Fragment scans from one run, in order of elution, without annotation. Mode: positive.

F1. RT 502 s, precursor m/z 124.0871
   Product m/z         height
=============================
       124.086            100
       124.048             13
       123.099             11
       123.996              6

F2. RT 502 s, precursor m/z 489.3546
   Product m/z         height
=============================
       233.110            100
       489.354             93
       486.376             15
       487.345             14
       303.220             13
       487.382             13
       175.098             12
       471.402             11
       451.318             11
       234.115             10
       473.324              9
       298.251              9
       135.065              9
       234.085              8
       452.380              8
       213.152              8
       111.110              8
       235.129              8
       471.360              7
       418.375              7
       235.102              7
       141.096              6
       189.114              6
       413.278              6
       165.080              6
       319.093              6
       319.177              6
       364.317              6
       432.383              6
       319.224              6
       451.371              6
       431.173              5

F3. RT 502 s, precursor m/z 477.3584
   Product m/z         height
=============================
       475.298            100
       203.142             97
       279.212             68
       212.124             62
       305.133             61
       197.167             59
       203.091             56
       339.310             55
       439.309             55
       475.340             55
       105.034             52
       343.245             50
       359.257             43
       444.386             43
       250.075             42
       455.334             41
       337.099             40
       401.351             40
       429.525             35
       399.374             33
       221.159             31
       416.331             30
       433.314             30
       135.094             25
       396.265             24
       475.218             24
       380.021             22
       224.177             15
       267.181             12

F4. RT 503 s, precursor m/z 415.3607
   Product m/z         height
=============================
       413.375            100
       413.264             54
       395.362             43
       415.359             35
       177.125             15
       199.150             14
       145.101             13
       396.369             12
       161.132             12
       255.194             11
       159.116             10
       213.164              9
       397.389              9
       301.145              8
       173.133              8
       201.162              7
       187.131              7
       217.158              7
       187.149              7
       241.186              7
       413.152              7
       397.352              6
       160.105              6
       233.211              6
       131.057              6
       201.131              5
       131.079              5
       202.167              5
        93.047              5
       137.054              5
       396.327              5
       397.329              5
       108.088              5
       269.196              5
       273.213              5
        81.065              4

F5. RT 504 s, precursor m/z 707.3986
   Product m/z         height
=============================
       707.394            100
       579.267              8
       297.032              7
       365.134              7
       315.027              6
       651.341              6
       475.200              5
       337.117              5
       653.357              4
       705.492              4
       366.133              4
       654.355              3
       551.300              3
       337.089              3
       175.107              3
       505.265              3
       233.173              3
       251.020              3
       474.384              3
       277.133              3
       614.374              2
       635.337              2
       578.258              2
       634.350              2
       577.196              2
       151.961              2
       463.394              2
       291.129              2
       577.269              2
       477.174              2
       253.109              2
       170.126              2
        95.085              2
       251.002              2
       297.001              2
       471.236              2

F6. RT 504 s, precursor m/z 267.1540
   Product m/z         height
=============================
       267.155            100
       265.146             13
       124.088              9
       223.143              9
       251.209              6
       265.265              5

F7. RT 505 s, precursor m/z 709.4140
   Product m/z         height
=============================
       709.408            100
       707.394             71
       365.125              6
       707.249              5
       653.345              5
       651.324              4
       707.482              4
       707.509              3
       607.338              3
       605.336              3

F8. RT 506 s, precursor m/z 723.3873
   Product m/z         height
=============================
       723.397            100
       721.418             16
       667.352             12
       409.145              5
       611.268              5
       611.216              5
       721.483              4
       668.344              4
       721.550              4
       189.094              4
       337.168              4
       499.124              4
       720.510              4
       281.101              4
       537.183              3
       111.069              3
       117.088              3
       197.109              3
       500.113              3
       481.144              3
       317.225              3
       199.061              3
       343.260              3
       707.584              3
       423.367              3
       167.140              3
       594.260              3
       557.182              3
       360.240              3
       565.217              3
       236.161              3
       593.243              3
       705.532              3
       291.086              3
       352.165              3
       368.983              3

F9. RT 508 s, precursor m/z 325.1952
   Product m/z         height
=============================
       325.195            100
        83.086             17
       219.084             16
       173.087             15
       179.180             14
       323.198             14
       175.116             13
       203.180             12
       308.259             12
       270.127              8
       191.045              4

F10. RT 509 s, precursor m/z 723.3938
   Product m/z         height
=============================
       723.390            100
       721.514              7
       537.194              6
       612.275              6
       667.287              6
       721.413              6
       611.254              6
       667.328              5
       555.210              4
       555.179              4
       223.080              4
       499.161              4
       133.090              4
       425.007              4
       668.302              4
       101.075              3
       163.156              3
       565.183              3
       537.094              3
       523.275              3
       720.186              3
       668.354              3
       337.161              3
       475.321              3
       204.177              3
       341.268              3
       363.129              3
       611.300              3
       189.160              3
       337.106              3
       471.191              3
       465.207              2
       670.343              2
       721.458              2
       129.043              2
       521.262              2

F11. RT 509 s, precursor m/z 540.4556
   Product m/z         height
=============================
       156.099            100
       537.532             96
       522.443             77
       538.371             67
       255.058             61
       140.062             60
       235.110             60
       282.286             54
        98.104             50
       282.265             49
        95.050             48
       538.544             47
       257.281             47
       261.135             46
       154.066             45
       186.141             44
       112.025             43
       281.289             43
       468.398             43
       241.110             42
       181.065             41
       195.099             41
       211.170             41
       151.111             40
       203.145             40
       127.071             39
       523.319             37
       121.066             37
       295.288             35
       316.302             35
       169.122             34
       296.141             34
       213.798             32
       223.065             32
       157.099             31
       111.048             30

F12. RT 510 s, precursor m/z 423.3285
   Product m/z         height
=============================
       423.328            100
       421.377             40
       217.199             30
       421.343             27
       311.109             24
        82.997             24
       367.194             21
       217.170             20
       327.270             18
       137.095             16
       406.386             16
       162.983             15
       237.042             15
       339.272             15
       403.298             15
       169.111             15
       408.317             14
       197.115             13
       180.905             13
       181.981             13
       207.178             13
       251.043             13
       190.165             13
       367.260             13
       219.146             12
       243.186             12
       105.075             12
       183.202             12
       257.228             12
       260.209             12
       267.221             12
       283.231             12
       167.089             12
       407.339             12
       267.202             12
       259.237             11

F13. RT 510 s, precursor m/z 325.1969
   Product m/z         height
=============================
       177.163            100
       111.117             92
       269.107             78
       225.118             62
       231.213             62
       323.155             62
       323.328             62
       207.202             58
       156.083             56
       155.101             54
       195.038             48
       107.091             43
       307.267             34
       157.125             16

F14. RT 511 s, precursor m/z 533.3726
   Product m/z         height
=============================
       531.384            100
       119.085             43
       530.295             40
       199.166             39
       251.170             36
       531.329             36
       517.444             36
       252.052             34
       263.126             34
       249.110             34
       235.153             33
       439.384             33
       277.172             32
       250.105             31
       372.229             31
       310.141             30
       411.885             29
       525.826             29
       504.363             28
       253.168             27
       489.383             26
       517.381             26
       275.082             26
       262.213             24
       333.315             24
       289.135             23
       327.084             22
       391.259             22
       517.495             20
       263.255             18
       529.841             18
       530.385             18
       356.343             16
       253.122             12
       515.313             11

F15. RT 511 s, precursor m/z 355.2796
   Product m/z         height
=============================
       355.284            100
       321.316             19
       251.199             16
       206.149             16
       125.126             14
       181.152             13
       353.212             13
       203.144             13
       353.312             13
       165.077             12
       199.154             11
       160.116             10
       225.128              6

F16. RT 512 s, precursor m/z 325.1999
   Product m/z         height
=============================
       189.138            100
       323.159             92
       323.185             84
       109.099             82
       160.129             77
       309.173             77
       205.192             71
       213.129             68
       323.347             66
       153.122             59
       307.134             59
       153.165             56
       251.233             53
       323.288             53
       323.327             52

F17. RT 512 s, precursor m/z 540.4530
   Product m/z         height
=============================
       522.437            100
       110.102             67
       283.266             67
       270.155             65
       226.067             63
       126.091             61
       174.109             61
       468.315             60
       538.522             60
       481.346             58
       521.338             58
       155.106             58
       244.122             58
       156.108             55
       537.384             55
       225.112             54
       275.184             54
       538.423             54
       263.284             52
       524.458             52
       139.095             50
       281.256             50
       327.213             47
       295.230             45
       397.282             45
       172.121             44
       294.191             44
       522.363             44
       537.419             44
       521.427             42
       177.169             41
       369.298             41
       519.406             41
       504.252             39
       138.089             36
       157.082             36

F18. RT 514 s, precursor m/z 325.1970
   Product m/z         height
=============================
       325.195            100
       323.332             26
       191.106             22
       137.945             21
       268.981             20
       110.107             19
       129.089             17
       307.306             16
        95.051             16
        96.091             13
       137.000             13
       290.193             12
       289.275             11
       290.299             10
       289.291             10
       267.136              8

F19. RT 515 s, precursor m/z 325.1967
   Product m/z         height
=============================
       167.108            100
       289.184             79
       307.280             21
       290.230             19

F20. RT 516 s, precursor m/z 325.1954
   Product m/z         height
=============================
       325.195            100
       220.185             12
       323.191             10
       291.189              9
       161.121              9
       173.132              8
       269.233              7
       308.151              7

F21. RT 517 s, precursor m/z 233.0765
   Product m/z         height
=============================
       233.077            100
       118.092              8

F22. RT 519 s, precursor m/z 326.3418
   Product m/z         height
=============================
       326.342            100
       263.161             12
       207.141              9
       199.142              9
       161.086              8

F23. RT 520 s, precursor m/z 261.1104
   Product m/z         height
=============================
       261.108            100
       232.170             16
       114.053             13
       161.133             11
       161.059              9
       184.139              5

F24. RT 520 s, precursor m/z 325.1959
   Product m/z         height
=============================
       325.199            100
       144.137             27
       266.077             25
       178.133             23
       291.118             22
       136.986             22
       139.052             21
       256.237             20
       305.209             19
       241.212             18
       309.188             18
       323.181             15
       175.130             15
       263.243              7

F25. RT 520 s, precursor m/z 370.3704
   Product m/z         height
=============================
       165.043            100
       354.348            100
       353.389             95
       368.393             87
       135.131             78
       111.083             77
       125.134             73
       353.339             73
       112.087             65
       352.332             65
       181.150             64
       165.132             58
       368.144             53
       191.179             51
       272.204             50
       368.322             49
       240.028             47
       352.301             47
       311.246             46
       321.280             46
       129.075             41
       368.421             41
       279.051             17

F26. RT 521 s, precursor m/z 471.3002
   Product m/z         height
=============================
       471.307            100
       395.293             17
       469.377             12
       111.061              9
       361.225              8
       148.054              8
       109.096              8
       432.349              8
       219.135              7
       243.182              7
       411.351              7
       429.363              7
       468.297              7
       415.432              7
       123.119              6
       417.375              6
       413.372              6
       431.374              6
       469.295              6
       175.121              5
       236.231              5
       437.367              5
       215.177              5
       453.302              5
       179.178              5
       159.113              4
       419.373              4
       453.463              4
       109.952              4
       435.421              4
       283.137              3
       469.264              3
       411.302              3
       433.403              2

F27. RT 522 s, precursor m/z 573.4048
   Product m/z         height
=============================
       317.169            100
       573.409             92
       319.195             35
       553.414             18
       318.177             18
       167.074             14
       195.104             12
       570.375             10
       571.404             10
       571.450             10
       409.187              9
       317.107              9
       323.303              9
       146.106              8
       495.405              7
       314.263              7
       404.271              7
       555.471              7
       267.177              7
       435.324              6
       516.393              6
       570.489              6
       571.155              6
       190.804              6
       286.171              6
       167.110              6
       536.424              6
       319.125              5
       512.415              5
       260.254              5
       315.174              5
       515.411              5
       538.426              5
       365.101              4
       487.347              4

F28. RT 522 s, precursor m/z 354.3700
   Product m/z         height
=============================
       354.371            100
        83.085             19
       284.262             15
       303.325             13
       185.168             12
       125.131             11
       321.315             11
       322.309             10
       153.124             10
       292.689             10
       222.054              9
       351.298              9

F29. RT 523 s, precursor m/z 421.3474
   Product m/z         height
=============================
       217.156            100
       173.136             51
       180.991             45
       419.299             41
       325.218             32
       191.183             30
       116.076             28
       199.116             24
       218.144             24
       137.121             23
       109.101             22
       203.145             22
       365.156             20
       243.132             19
       404.400             19
       121.048             18
       133.099             18
       199.002             18
       297.245             18
       175.153             17
        95.092             16
       180.958             16
       195.106             16
       207.142             16
       229.151             16
       158.112             15
       202.137             15
       218.167             15
       294.229             15
       351.308             15
       239.084             15
       281.239             14
       177.164             14
       279.201             14
       323.237             14
       379.334             14

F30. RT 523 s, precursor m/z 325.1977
   Product m/z         height
=============================
       325.197            100
       310.216             26
       179.144             19
       217.198             18
       207.141             17
       290.214             17
       147.113             17
       135.171              6

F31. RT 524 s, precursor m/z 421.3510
   Product m/z         height
=============================
       419.330            100
       198.993             75
       180.994             67
       284.230             57
       217.159             54
       232.230             45
       215.974             43
       135.103             42
       139.132             40
       311.130             40
       403.365             39
       121.100             37
       177.874             36
       137.129             35
       403.327             35
        95.073             34
       123.075             33
       243.218             32
       299.180             32
       368.190             32
       173.116             31
       233.113             30
       160.034             30
       161.108             28
       257.228             27
       159.116             27
       109.102             26
       229.169             26
       293.085             25
       104.988             24
       249.223             24
       385.203             24
       150.143             23
       229.152             23
       256.070             22
       231.146             22

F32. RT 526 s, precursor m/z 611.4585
   Product m/z         height
=============================
       423.358            100
       424.357             34
       609.423             17
       609.482             15
       239.049             13
       113.073             10
       276.263             10
       125.130             10
       174.129             10
       473.391             10
       179.107              9
       195.091              9
       437.219              9
       179.073              9
       217.202              9
       159.105              8
       183.107              8
       453.348              8
       595.443              8
       309.203              8
       366.796              8
       253.198              8
       350.246              8
       451.336              8
       243.135              8
       411.172              8
       439.360              8
       170.097              7
       407.382              7
       345.195              7
       483.408              7
       295.189              7
       418.897              7
       203.145              7
       303.167              7
       309.146              7

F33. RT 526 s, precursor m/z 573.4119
   Product m/z         height
=============================
       573.411            100
       317.180             55
       318.174             41
       319.183             30
       571.390             21
       319.159             18
       229.012             10
       280.188             10
       167.044              8
       365.086              8
       365.320              8
       111.121              7
       117.043              7
       223.175              7
       261.163              7
       335.156              7
       166.086              7
       187.064              7
       294.202              7
       298.196              7
       315.167              7
       552.465              7
       291.145              6
       124.087              6
       192.138              6
       353.255              6
       314.112              6
       153.062              6
       250.167              6
       123.036              5
       211.214              5
       277.210              5
       317.008              5
       315.258              5
       478.124              5
       297.239              5

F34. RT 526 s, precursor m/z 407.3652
   Product m/z         height
=============================
       203.175            100
       133.101             62
       241.206             54
        95.088             52
       371.369             52
       109.103             49
       171.100             46
       204.182             45
       105.055             42
       285.223             41
       229.185             40
       217.194             38
       281.107             36
       123.119             33
       286.758             31
       177.174             30
       255.218             30
       124.067             30
       176.150             30
       267.196             29
       245.226             26
       189.167             25
       231.210             25
       201.165             24
       295.334             22
       338.074             22
       405.306             21
       381.350             21
       331.332             16
       351.323             16
       191.182             10

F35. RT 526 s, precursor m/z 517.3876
   Product m/z         height
=============================
       233.113            100
       515.378             28
       235.125             27
       234.112             27
       211.135             21
       231.101             15
       236.124             15
       279.200             14
       234.052             13
       271.261             12
       233.042             12
       287.257             11
       147.102             11
       189.153             11
       161.087             11
       251.133             10
       355.330             10
       261.153             10
       124.083              8
       262.140              8
       417.341              8
       419.388              8
       373.288              7
       467.924              7
       163.103              6
       195.122              6

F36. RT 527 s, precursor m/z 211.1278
   Product m/z         height
=============================
       149.064            100
        99.042             92
       194.127             80
       193.122             77
       189.924             52
       147.118             39
       113.060             38
       175.088             38
       101.063             23
       105.035             21

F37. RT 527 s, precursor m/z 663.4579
   Product m/z         height
=============================
       663.464            100
       551.329             70
       439.195             58
       495.254             52
       607.398             35
       384.146             23
       496.268             21
       661.473             21
       383.139             20
       327.080             18
       552.339             16
       551.277             14
       440.205             13
       441.235             12
       607.266             11
       608.406             10
       495.204             10
       251.045             10
       660.453              9
       307.106              9
       383.088              9
       514.283              9
       217.170              8
       608.359              8
       349.163              8
       369.361              8
       661.432              7
       275.089              7
       221.144              7
       114.118              7
       303.211              7
       167.094              7
       313.226              7
       421.398              6
       105.073              6
       328.083              6

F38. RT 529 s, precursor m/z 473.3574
   Product m/z         height
=============================
       473.361            100
       430.379             36
       429.372             28
       430.324             11
       411.365             11
       412.368             10
       431.364              8
       257.197              7
       123.077              7
       448.358              7
       457.369              7
       175.124              7
       411.282              6
       455.342              6
       161.139              6
       203.104              5
       293.289              5
       371.261              5
       471.339              5
       431.336              5
       262.263              5
       302.285              5
       362.232              5
        97.062              5
       138.130              5
       295.237              5
       194.095              5
       394.370              5
       447.377              4
       171.145              4
       221.155              4
        99.115              4
       199.133              4
       214.173              4
       462.406              4
       271.203              4

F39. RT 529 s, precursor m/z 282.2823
   Product m/z         height
=============================
       282.283            100
       238.101             27
       207.210             24
       182.087             20
       265.074             15
       265.209             15
       201.037             11

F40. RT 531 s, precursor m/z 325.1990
   Product m/z         height
=============================
       325.195            100
       268.115             13
       305.260             12
       106.063             11
       309.335             11
       323.179             10
       267.184             10
       123.116              9
       283.182              8
       287.194              8
       309.196              8
       192.167              7
       323.264              6
       267.302              3

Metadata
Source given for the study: environmental samples
Mass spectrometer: maXis
Sample: setting: temperate forest facility; method: reverse phase C18, positive ESI, maXis II; treatment: cadaver decomposition; material: soil swab near human cadaver
Title: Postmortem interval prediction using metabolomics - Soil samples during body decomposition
